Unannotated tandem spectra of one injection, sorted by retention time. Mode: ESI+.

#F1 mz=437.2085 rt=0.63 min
ions = [(86.096, 79), (110.072, 199), (136.076, 311), (154.085, 50), (156.078, 248), (203.104, 999), (204.108, 60), (207.114, 150), (235.109, 95)]

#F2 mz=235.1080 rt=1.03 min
ions = [(86.095, 170), (87.055, 67), (114.042, 97), (120.080, 999), (121.086, 140), (129.100, 63), (147.113, 58), (162.091, 101), (164.114, 64), (189.100, 80), (190.122, 92), (207.111, 250), (217.094, 61), (235.111, 655)]

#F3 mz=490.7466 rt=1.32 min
ions = [(84.080, 48), (110.071, 95), (116.071, 143), (129.102, 107), (229.155, 49), (244.130, 51), (245.129, 48), (261.126, 43), (341.183, 55), (360.689, 999), (361.190, 500), (361.693, 92)]

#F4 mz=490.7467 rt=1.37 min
ions = [(84.080, 45), (110.071, 107), (116.070, 130), (129.102, 92), (229.154, 49), (244.129, 47), (261.123, 41), (360.688, 999), (361.191, 409), (361.692, 94)]

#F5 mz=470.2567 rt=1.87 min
ions = [(130.046, 63), (147.073, 72), (151.085, 82), (153.138, 95), (181.098, 64), (181.132, 357), (182.136, 54), (199.088, 86), (209.127, 117), (227.089, 75), (229.101, 62), (244.129, 999), (245.132, 127), (452.244, 65)]

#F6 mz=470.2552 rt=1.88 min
ions = [(130.050, 82), (147.075, 123), (151.085, 75), (153.139, 57), (181.095, 70), (181.132, 282), (182.135, 50), (199.090, 96), (209.128, 159), (227.084, 99), (229.099, 52), (244.129, 999), (245.130, 86), (452.248, 48)]

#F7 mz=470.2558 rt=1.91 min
ions = [(123.091, 46), (130.050, 58), (147.074, 105), (151.085, 52), (181.096, 45), (181.133, 349), (199.090, 61), (209.127, 103), (227.084, 123), (229.102, 80), (244.129, 999), (245.131, 97), (452.251, 45)]

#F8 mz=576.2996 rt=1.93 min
ions = [(110.071, 435), (120.080, 175), (155.092, 263), (217.119, 382), (235.117, 226), (245.128, 285), (266.124, 326), (314.171, 999), (315.171, 191), (331.160, 257), (363.178, 160), (419.719, 302), (428.213, 224), (576.298, 564)]

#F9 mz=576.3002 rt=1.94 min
ions = [(110.071, 289), (155.093, 214), (217.119, 350), (235.119, 210), (245.128, 148), (266.125, 245), (314.171, 999), (315.174, 175), (331.160, 159), (363.177, 160), (419.719, 296), (428.212, 164), (468.246, 125), (576.299, 484)]

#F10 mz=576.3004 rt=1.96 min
ions = [(110.070, 266), (155.092, 184), (217.120, 357), (235.118, 136), (245.129, 122), (266.125, 271), (314.170, 999), (315.171, 156), (331.161, 124), (363.179, 149), (419.719, 291), (420.219, 152), (428.213, 138), (576.297, 406)]

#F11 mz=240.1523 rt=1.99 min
ions = [(84.079, 118), (86.095, 999), (110.071, 816), (111.074, 153), (144.083, 125), (156.077, 201), (166.060, 219), (178.135, 243), (197.130, 166), (209.073, 120), (223.151, 304), (225.130, 350), (234.124, 251), (235.113, 114)]

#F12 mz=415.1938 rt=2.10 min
ions = [(76.037, 61), (86.096, 71), (91.053, 69), (119.050, 67), (136.075, 999), (137.079, 109), (185.093, 83), (213.121, 94), (215.134, 58), (227.113, 323), (239.101, 165), (244.138, 119), (273.145, 63), (407.200, 138)]

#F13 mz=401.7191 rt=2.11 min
ions = [(84.079, 480), (86.094, 71), (129.100, 199), (130.048, 122), (136.073, 246), (147.074, 276), (155.114, 93), (227.100, 186), (233.125, 85), (244.125, 999), (245.130, 74), (261.120, 116), (299.203, 233), (396.252, 147)]

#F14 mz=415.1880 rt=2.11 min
ions = [(86.094, 72), (91.052, 63), (110.069, 76), (115.084, 69), (119.044, 77), (129.100, 57), (136.073, 999), (137.075, 83), (213.119, 101), (227.108, 254), (239.097, 162), (244.136, 125), (282.149, 60), (407.196, 110)]

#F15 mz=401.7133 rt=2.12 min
ions = [(84.078, 415), (129.097, 150), (130.045, 117), (136.071, 246), (147.071, 279), (181.126, 99), (183.143, 90), (227.095, 162), (233.121, 73), (244.121, 999), (245.124, 86), (281.188, 98), (299.197, 211), (396.249, 140)]

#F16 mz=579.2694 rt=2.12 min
ions = [(110.067, 311), (120.044, 299), (155.087, 244), (217.111, 325), (229.147, 486), (235.111, 217), (266.116, 284), (314.161, 999), (315.163, 171), (350.127, 392), (376.179, 317), (419.707, 262), (576.281, 432), (576.784, 276)]

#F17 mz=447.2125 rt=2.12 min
ions = [(86.094, 487), (104.049, 459), (110.068, 130), (181.093, 90), (183.143, 347), (201.098, 211), (211.138, 346), (219.126, 171), (229.093, 320), (316.176, 717), (317.180, 114), (342.175, 438), (379.674, 159), (447.212, 999)]

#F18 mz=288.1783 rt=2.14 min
ions = [(84.040, 85), (86.092, 999), (87.095, 41), (106.044, 69), (118.082, 85), (120.075, 121), (129.095, 87), (130.059, 134), (143.111, 59), (171.106, 168), (175.100, 221), (229.145, 43), (288.180, 61)]

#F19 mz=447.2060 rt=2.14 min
ions = [(86.092, 419), (104.047, 419), (110.066, 277), (116.064, 132), (183.140, 363), (201.097, 191), (211.135, 210), (219.123, 129), (229.091, 426), (316.172, 751), (342.168, 562), (343.170, 113), (379.669, 307), (447.207, 999)]

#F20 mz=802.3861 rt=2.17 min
ions = [(84.074, 80), (129.092, 68), (130.040, 30), (147.065, 98), (181.120, 39), (227.085, 31), (233.111, 85), (244.111, 459), (245.114, 59), (261.104, 45), (281.176, 37), (299.186, 58), (504.209, 54), (802.386, 999)]

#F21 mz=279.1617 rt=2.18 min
ions = [(84.037, 54), (84.073, 302), (86.088, 222), (116.060, 999), (117.063, 61), (129.091, 567), (185.149, 46), (208.138, 42), (212.121, 55), (230.130, 289), (256.143, 93)]

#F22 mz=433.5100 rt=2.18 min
ions = [(84.037, 123), (86.089, 160), (101.062, 164), (110.061, 317), (183.133, 142), (217.099, 452), (221.083, 233), (285.077, 194), (296.134, 172), (310.114, 113), (314.142, 223), (374.137, 136), (388.135, 999), (389.138, 131)]

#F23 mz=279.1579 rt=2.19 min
ions = [(84.036, 52), (84.072, 235), (86.087, 193), (116.058, 999), (117.060, 56), (129.089, 446), (185.146, 46), (212.118, 48), (230.126, 312), (256.140, 91), (270.153, 52)]

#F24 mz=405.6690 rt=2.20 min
ions = [(84.071, 75), (91.045, 104), (119.036, 94), (120.067, 66), (129.089, 164), (136.061, 999), (137.065, 84), (147.029, 120), (147.061, 122), (181.079, 136), (244.104, 410), (245.108, 66), (292.099, 68), (391.158, 82)]

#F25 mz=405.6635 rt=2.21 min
ions = [(84.070, 56), (91.044, 82), (119.035, 77), (120.067, 59), (129.087, 114), (130.035, 53), (136.060, 999), (137.063, 81), (147.027, 117), (147.059, 115), (181.076, 133), (244.101, 449), (245.103, 65), (391.151, 73)]

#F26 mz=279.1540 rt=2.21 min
ions = [(84.035, 97), (84.070, 404), (86.087, 379), (110.059, 68), (116.056, 999), (117.060, 55), (120.066, 101), (129.087, 838), (183.129, 56), (208.132, 55), (210.132, 45), (230.124, 320), (256.134, 72), (270.148, 59)]

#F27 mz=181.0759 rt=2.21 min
ions = [(84.036, 18), (98.047, 12), (125.056, 171), (126.061, 9), (153.084, 26), (181.076, 999)]

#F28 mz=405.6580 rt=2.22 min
ions = [(86.085, 63), (91.042, 90), (119.033, 85), (120.065, 73), (129.085, 133), (136.057, 999), (137.060, 89), (147.025, 103), (147.057, 113), (181.073, 143), (244.097, 472), (245.098, 71), (292.091, 64), (391.146, 86)]

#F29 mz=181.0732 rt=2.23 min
ions = [(84.031, 6), (98.044, 12), (125.054, 152), (126.055, 7), (136.102, 6), (153.080, 23), (159.948, 9), (181.073, 999)]

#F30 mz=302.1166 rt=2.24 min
ions = [(84.031, 488), (115.070, 124), (116.053, 119), (130.030, 746), (136.055, 758), (147.054, 205), (159.068, 116), (169.110, 335), (197.099, 999), (215.098, 198), (227.070, 316), (233.095, 301), (244.093, 690), (261.086, 285)]

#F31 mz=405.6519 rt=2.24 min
ions = [(84.068, 98), (86.084, 202), (91.040, 95), (119.032, 84), (120.063, 238), (129.083, 219), (130.031, 86), (136.056, 999), (137.058, 91), (147.023, 138), (147.055, 161), (181.071, 163), (233.129, 173), (244.094, 422)]

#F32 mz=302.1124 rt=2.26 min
ions = [(84.031, 724), (84.068, 129), (86.083, 129), (130.028, 849), (136.053, 876), (147.052, 359), (169.106, 430), (197.097, 999), (198.099, 135), (215.093, 237), (227.067, 448), (233.092, 389), (244.089, 774), (261.082, 366)]

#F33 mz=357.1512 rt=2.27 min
ions = [(84.029, 554), (84.066, 354), (86.081, 999), (102.037, 290), (115.067, 190), (129.080, 862), (130.027, 262), (148.035, 879), (213.111, 254), (226.079, 868), (227.104, 179), (261.100, 228), (339.144, 380), (342.192, 176)]

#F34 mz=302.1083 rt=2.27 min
ions = [(84.029, 287), (84.065, 226), (86.081, 999), (127.100, 132), (130.027, 258), (136.051, 335), (147.051, 130), (169.104, 180), (183.081, 311), (187.076, 231), (197.094, 397), (233.089, 151), (244.087, 297), (261.078, 133)]

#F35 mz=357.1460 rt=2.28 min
ions = [(84.028, 522), (84.065, 371), (86.080, 999), (102.036, 252), (115.064, 182), (129.078, 839), (130.026, 293), (148.032, 896), (213.107, 237), (226.076, 813), (228.128, 163), (261.096, 265), (339.139, 394), (342.186, 194)]

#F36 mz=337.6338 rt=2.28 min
ions = [(84.065, 714), (86.079, 144), (91.037, 80), (110.051, 137), (116.048, 999), (119.027, 100), (120.058, 210), (129.077, 330), (136.049, 493), (181.101, 148), (183.112, 96), (233.085, 87), (244.118, 118), (299.152, 388)]

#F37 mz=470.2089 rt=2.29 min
ions = [(86.080, 462), (110.050, 106), (130.025, 144), (147.049, 295), (169.102, 118), (183.114, 320), (211.104, 354), (260.111, 139), (270.059, 142), (302.114, 180), (324.168, 125), (339.173, 130), (357.146, 507), (470.209, 999)]

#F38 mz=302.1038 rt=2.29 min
ions = [(84.028, 210), (84.065, 307), (86.080, 999), (116.049, 202), (120.057, 141), (127.099, 216), (129.079, 181), (130.026, 263), (136.047, 222), (169.105, 132), (183.079, 257), (197.093, 261), (233.087, 132), (244.085, 188)]

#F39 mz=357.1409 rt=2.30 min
ions = [(84.027, 459), (84.063, 566), (86.078, 999), (102.034, 260), (110.048, 246), (115.062, 181), (120.056, 157), (129.076, 623), (130.024, 187), (148.031, 376), (174.031, 256), (226.073, 512), (244.117, 190), (339.133, 205)]

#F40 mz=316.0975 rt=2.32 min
ions = [(84.026, 601), (84.062, 464), (86.077, 298), (102.032, 239), (104.030, 235), (112.062, 199), (120.055, 468), (129.074, 818), (130.022, 521), (200.106, 215), (201.079, 524), (229.106, 504), (240.082, 334), (272.078, 999)]

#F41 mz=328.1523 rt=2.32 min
ions = [(86.078, 100), (104.029, 57), (139.093, 99), (167.081, 73), (169.097, 122), (183.108, 59), (195.070, 221), (197.086, 166), (211.097, 55), (215.092, 259), (229.105, 999), (230.107, 116), (244.113, 54), (328.152, 264)]

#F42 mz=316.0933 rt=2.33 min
ions = [(84.025, 558), (84.061, 472), (86.076, 209), (112.058, 218), (120.053, 548), (129.072, 749), (130.019, 418), (147.044, 185), (200.104, 288), (201.077, 318), (222.074, 206), (229.101, 278), (240.078, 276), (272.072, 999)]

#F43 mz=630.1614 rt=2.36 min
ions = [(84.059, 41), (120.049, 81), (129.069, 192), (130.015, 69), (147.039, 181), (222.066, 42), (240.073, 59), (244.066, 589), (245.067, 80), (369.097, 47), (387.103, 41), (391.098, 75), (627.210, 65), (630.161, 999)]

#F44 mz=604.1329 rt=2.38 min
ions = [(116.038, 138), (136.038, 428), (169.087, 405), (197.074, 202), (227.041, 248), (233.065, 195), (245.047, 48), (261.052, 225), (326.082, 115), (360.093, 134), (441.114, 101), (489.102, 414), (490.105, 117), (604.133, 999)]

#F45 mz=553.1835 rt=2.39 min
ions = [(120.047, 44), (130.014, 64), (136.038, 47), (147.036, 174), (169.088, 42), (183.099, 107), (211.087, 138), (244.063, 999), (245.048, 236), (310.128, 67), (343.104, 61), (553.184, 717)]

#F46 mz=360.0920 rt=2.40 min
ions = [(104.023, 203), (201.048, 117), (217.071, 86), (229.035, 119), (229.089, 999), (230.092, 102), (245.058, 55), (360.092, 312)]

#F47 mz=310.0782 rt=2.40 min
ions = [(84.056, 180), (104.022, 757), (105.026, 52), (116.035, 50), (120.047, 194), (129.064, 74), (130.049, 93), (147.071, 157), (217.071, 206), (226.091, 88), (244.096, 999), (245.068, 133), (286.083, 62)]

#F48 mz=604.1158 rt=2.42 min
ions = [(116.035, 95), (136.035, 239), (169.083, 240), (197.070, 127), (227.034, 170), (233.059, 136), (245.040, 44), (261.045, 161), (326.074, 82), (360.083, 124), (441.103, 91), (489.088, 400), (490.089, 109), (604.117, 999)]

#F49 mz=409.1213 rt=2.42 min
ions = [(83.035, 213), (86.070, 124), (139.081, 830), (140.083, 46), (153.056, 116), (167.068, 541), (169.082, 79), (195.054, 999), (196.056, 79), (197.069, 117), (199.120, 49), (215.075, 469), (216.078, 49), (298.087, 146)]

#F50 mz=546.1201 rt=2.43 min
ions = [(116.034, 162), (136.032, 389), (143.072, 108), (183.091, 142), (211.077, 109), (215.072, 139), (233.054, 474), (261.042, 791), (262.044, 114), (268.081, 158), (279.046, 118), (286.086, 652), (376.069, 999), (377.071, 219)]

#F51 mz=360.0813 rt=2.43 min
ions = [(86.069, 132), (104.019, 169), (116.033, 110), (120.041, 117), (156.032, 56), (181.038, 55), (201.042, 134), (217.065, 247), (229.029, 179), (229.083, 999), (230.086, 115), (245.050, 151), (263.055, 82), (360.082, 375)]

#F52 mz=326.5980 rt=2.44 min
ions = [(84.017, 81), (86.068, 359), (130.006, 139), (147.028, 250), (169.078, 243), (185.104, 404), (191.084, 46), (197.065, 148), (211.076, 59), (213.090, 183), (227.028, 162), (244.049, 999), (245.051, 99), (310.111, 134)]

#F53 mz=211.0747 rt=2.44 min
ions = [(86.068, 133), (98.029, 44), (114.054, 35), (138.082, 65), (153.014, 12), (154.022, 99), (155.031, 9), (155.103, 18), (166.068, 9), (183.089, 125), (184.094, 15), (194.053, 12), (195.027, 16), (211.075, 999)]

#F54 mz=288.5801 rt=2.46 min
ions = [(86.067, 244), (110.033, 999), (111.036, 52), (116.030, 786), (117.034, 40), (178.073, 223), (223.079, 412), (224.081, 41), (251.064, 479), (252.066, 63)]

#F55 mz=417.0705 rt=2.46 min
ions = [(116.030, 215), (120.039, 267), (127.043, 671), (155.028, 999), (156.031, 62), (211.071, 107), (217.062, 195), (229.076, 255), (245.048, 100), (263.048, 141), (274.061, 197), (302.046, 627), (303.048, 88), (417.070, 162)]

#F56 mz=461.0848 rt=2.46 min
ions = [(110.034, 52), (157.043, 112), (205.030, 154), (229.076, 999), (230.079, 104), (233.016, 50), (251.065, 43)]

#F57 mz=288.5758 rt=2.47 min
ions = [(86.065, 244), (110.032, 999), (111.034, 52), (116.029, 696), (178.070, 256), (223.076, 395), (224.078, 44), (251.060, 453), (252.064, 56)]

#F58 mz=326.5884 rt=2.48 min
ions = [(84.015, 76), (86.066, 337), (130.003, 146), (147.024, 240), (169.073, 234), (185.099, 394), (197.058, 170), (213.084, 193), (227.021, 157), (244.042, 999), (245.045, 98), (310.102, 159)]

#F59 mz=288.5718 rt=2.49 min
ions = [(86.064, 290), (110.030, 999), (111.033, 59), (116.027, 833), (161.049, 47), (178.067, 220), (223.072, 462), (224.075, 54), (251.057, 600), (252.060, 78)]

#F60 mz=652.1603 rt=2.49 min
ions = [(130.001, 54), (147.021, 162), (169.071, 153), (185.096, 99), (197.056, 105), (213.080, 112), (227.018, 45), (244.039, 999), (245.040, 114), (310.097, 105), (409.129, 166), (440.087, 389), (441.089, 89), (652.160, 178)]

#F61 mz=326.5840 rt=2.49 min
ions = [(84.013, 53), (86.064, 423), (128.059, 231), (130.002, 138), (147.022, 251), (169.070, 260), (185.096, 433), (197.055, 165), (213.080, 182), (217.039, 75), (227.018, 154), (244.039, 999), (245.039, 92), (310.097, 146)]

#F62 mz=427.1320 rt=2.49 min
ions = [(86.064, 65), (128.059, 70), (185.096, 62), (195.041, 118), (213.044, 61), (213.081, 42), (215.059, 999), (216.062, 106), (272.059, 74)]

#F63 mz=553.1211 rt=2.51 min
ions = [(86.063, 63), (167.017, 83), (183.079, 68), (184.037, 68), (211.063, 103), (212.021, 158), (229.067, 409), (230.024, 107), (239.047, 59), (309.027, 98), (325.062, 190), (343.065, 102), (440.080, 186), (553.121, 999)]

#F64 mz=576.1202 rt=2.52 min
ions = [(86.062, 91), (110.027, 504), (116.023, 141), (178.062, 438), (183.076, 340), (211.059, 362), (223.066, 526), (229.063, 147), (244.032, 283), (251.050, 667), (326.077, 682), (327.080, 103), (461.102, 233), (576.120, 999)]

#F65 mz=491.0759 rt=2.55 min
ions = [(120.029, 65), (136.017, 243), (229.057, 999), (230.060, 116), (235.044, 110), (245.024, 216), (263.028, 69), (344.034, 65)]

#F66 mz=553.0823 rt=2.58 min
ions = [(86.058, 66), (155.047, 65), (200.048, 155), (228.030, 42), (229.051, 393), (325.040, 55), (326.059, 999), (327.062, 167), (553.084, 51)]

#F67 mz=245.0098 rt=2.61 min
ions = [(98.012, 127), (120.022, 506), (121.025, 38), (152.991, 47), (153.999, 320), (155.001, 25), (172.029, 38), (217.028, 78), (245.010, 999)]

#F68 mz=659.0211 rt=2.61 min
ions = [(120.023, 122), (141.034, 181), (169.015, 156), (199.011, 134), (217.029, 67), (226.993, 138), (229.008, 95), (245.002, 50), (316.013, 50), (344.015, 493), (345.017, 72), (491.012, 113), (492.015, 35), (659.021, 999)]

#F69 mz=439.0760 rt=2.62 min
ions = [(86.054, 359), (98.011, 49), (116.014, 268), (125.994, 41), (183.059, 518), (211.041, 999), (212.043, 91), (213.055, 54), (229.043, 373), (324.069, 551), (325.072, 91), (326.048, 350), (327.047, 46), (439.076, 730)]

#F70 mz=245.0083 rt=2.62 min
ions = [(98.011, 141), (120.022, 530), (121.024, 30), (152.991, 66), (153.997, 364), (172.025, 51), (217.025, 88), (218.031, 33), (245.008, 999)]

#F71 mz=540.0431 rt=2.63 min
ions = [(86.054, 212), (155.042, 90), (183.022, 58), (183.060, 150), (200.041, 613), (201.043, 77), (211.040, 78), (215.033, 999), (216.036, 111), (228.022, 189), (308.045, 73), (316.030, 78), (409.041, 71), (537.039, 60)]

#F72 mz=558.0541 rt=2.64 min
ions = [(263.010, 288), (360.015, 999), (361.017, 222)]

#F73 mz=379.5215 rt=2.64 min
ions = [(84.002, 231), (102.004, 476), (118.028, 999), (120.022, 392), (143.047, 599), (171.029, 455), (199.010, 233), (217.027, 779), (226.991, 660), (229.006, 335), (245.008, 686), (268.035, 578), (326.012, 202), (344.013, 717)]

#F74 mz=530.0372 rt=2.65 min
ions = [(120.021, 72), (127.024, 288), (155.005, 255), (229.043, 999), (230.045, 123), (302.002, 117), (376.039, 78), (399.007, 40), (530.037, 157)]

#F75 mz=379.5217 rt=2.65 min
ions = [(84.002, 238), (102.005, 379), (118.028, 999), (120.022, 406), (143.048, 590), (171.029, 515), (199.008, 222), (217.027, 824), (226.990, 544), (229.006, 399), (245.008, 777), (268.034, 535), (326.011, 217), (344.013, 855)]

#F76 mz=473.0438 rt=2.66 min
ions = [(120.022, 87), (217.028, 165), (229.043, 999), (230.045, 115), (245.008, 118), (376.039, 69), (473.046, 66)]

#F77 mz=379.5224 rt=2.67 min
ions = [(84.003, 215), (102.005, 546), (118.028, 999), (120.023, 416), (143.047, 696), (171.029, 539), (183.024, 207), (199.009, 287), (217.025, 902), (226.994, 472), (229.005, 329), (245.008, 942), (268.034, 609), (344.011, 800)]

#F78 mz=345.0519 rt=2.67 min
ions = [(86.054, 347), (110.017, 999), (116.013, 542), (137.998, 73), (165.979, 87), (178.046, 275), (223.045, 499), (224.047, 125), (227.064, 83), (229.044, 554), (230.046, 65), (244.011, 79), (251.027, 721), (255.047, 65)]

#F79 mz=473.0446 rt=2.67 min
ions = [(86.053, 45), (120.022, 60), (183.059, 42), (217.028, 164), (229.043, 999), (230.046, 104), (245.008, 112), (376.039, 74), (473.044, 65)]

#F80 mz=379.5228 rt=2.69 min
ions = [(102.004, 566), (118.028, 999), (120.024, 464), (143.048, 464), (171.029, 330), (183.025, 229), (199.008, 235), (217.029, 852), (226.991, 688), (229.005, 344), (229.042, 253), (245.010, 619), (268.035, 511), (344.014, 688)]

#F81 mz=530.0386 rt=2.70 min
ions = [(120.022, 55), (127.024, 221), (155.006, 218), (229.043, 999), (230.045, 116), (302.003, 114), (376.040, 76), (530.038, 144)]

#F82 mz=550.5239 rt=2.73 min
ions = [(127.025, 58), (132.995, 45), (136.009, 271), (155.006, 167), (183.060, 91), (212.983, 91), (217.027, 146), (230.002, 999), (231.004, 108), (235.030, 197), (245.009, 82), (263.010, 82), (337.060, 116), (365.042, 175)]

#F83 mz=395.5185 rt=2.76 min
ions = [(86.054, 486), (91.009, 154), (116.013, 359), (120.022, 580), (136.010, 999), (145.007, 267), (216.994, 261), (217.028, 370), (228.987, 352), (229.043, 843), (233.020, 149), (239.014, 141), (245.014, 227), (260.997, 320)]

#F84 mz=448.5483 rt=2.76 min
ions = [(84.003, 204), (86.054, 234), (101.022, 155), (116.014, 999), (120.022, 253), (125.994, 116), (171.065, 527), (195.019, 112), (199.045, 165), (217.027, 179), (226.992, 169), (229.046, 165), (245.010, 105), (342.015, 182)]

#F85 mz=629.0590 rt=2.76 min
ions = [(116.014, 219), (120.022, 300), (127.024, 411), (155.006, 491), (183.059, 484), (211.043, 202), (213.021, 299), (217.028, 356), (229.043, 886), (328.065, 676), (373.041, 218), (383.043, 354), (627.045, 563), (629.059, 999)]

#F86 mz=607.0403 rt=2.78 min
ions = [(86.054, 88), (136.009, 164), (155.006, 186), (183.061, 107), (185.075, 123), (212.983, 103), (213.058, 141), (217.028, 111), (230.002, 999), (231.005, 114), (245.009, 69), (287.013, 86), (337.060, 66), (365.041, 82)]

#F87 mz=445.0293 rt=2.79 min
ions = [(86.055, 86), (120.023, 123), (127.025, 132), (136.010, 999), (155.006, 148), (217.028, 251), (229.043, 596), (235.031, 581), (245.010, 231), (263.012, 149), (286.038, 144), (383.044, 602), (384.045, 117), (399.010, 268)]

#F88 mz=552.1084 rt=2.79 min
ions = [(86.054, 153), (183.061, 276), (211.042, 339), (229.044, 999), (230.002, 136), (230.046, 105), (324.070, 287), (325.073, 56), (342.073, 132), (421.081, 44), (439.078, 100), (552.108, 875)]

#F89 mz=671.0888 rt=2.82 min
ions = [(120.022, 104), (217.029, 167), (245.010, 80), (279.035, 91), (376.042, 78), (473.047, 999), (474.050, 260), (671.090, 64)]

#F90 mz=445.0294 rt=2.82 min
ions = [(127.025, 133), (136.010, 999), (137.013, 86), (155.007, 180), (217.028, 226), (229.044, 605), (235.031, 567), (236.035, 92), (245.010, 195), (263.012, 160), (286.038, 133), (383.044, 554), (384.045, 86), (399.010, 287)]

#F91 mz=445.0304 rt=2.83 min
ions = [(86.054, 104), (120.022, 141), (127.025, 159), (136.010, 999), (155.006, 230), (217.030, 273), (229.045, 699), (235.031, 696), (245.010, 283), (263.013, 117), (286.038, 138), (383.044, 628), (384.047, 129), (399.010, 352)]

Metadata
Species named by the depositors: Escherichia coli
MS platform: maXis 4G
Preparation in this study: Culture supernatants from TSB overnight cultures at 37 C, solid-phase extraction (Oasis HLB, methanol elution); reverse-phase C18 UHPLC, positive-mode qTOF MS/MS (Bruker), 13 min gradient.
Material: culture supernatant
Extract: solid-phase extraction, methanol eluate
Medium: tryptic soy broth
Title: AMG Bloom Attack
